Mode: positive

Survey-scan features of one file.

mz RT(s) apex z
1113.647 1062 2.4e1 -
610.580 1062 6.8e1 -
646.587 1062 6.4e1 -
734.731 1062 5.8e1 -
945.760 1062 5.3e1 -
574.494 1062 5.0e1 -
526.503 1062 3.5e1 -
718.678 1062 3.1e1 -
197.974 1062 1.8e1 -
1414.563 1062 1.3e1 -
484.456 1062 1.2e1 -
578.522 1063 7.5e1 1
538.490 1063 5.5e1 -
877.781 1063 5.2e1 -
977.689 1063 3.6e1 -
589.502 1063 3.6e1 -
1149.695 1063 3.3e1 -
551.488 1063 3.0e1 -
839.767 1063 2.8e1 -
716.648 1063 2.7e1 -
559.463 1063 2.3e1 -
550.492 1063 6.8e1 -
648.597 1063 6.6e1 -
741.815 1063 5.9e1 -
537.877 1063 5.0e1 -
690.633 1063 4.6e1 -
572.475 1063 2.9e1 -
645.561 1063 2.9e1 -
338.327 1063 2.5e1 -
1346.589 1063 2.0e1 -
326.869 1063 2.0e1 -
1330.607 1063 1.7e1 -
582.832 1063 1.6e1 -
644.573 1064 5.2e1 -
242.917 1064 2.7e1 -
839.777 1064 2.6e1 -
600.489 1064 2.2e1 -
535.461 1064 2.1e1 -
864.696 1064 1.7e1 -
774.750 1064 1.7e1 -
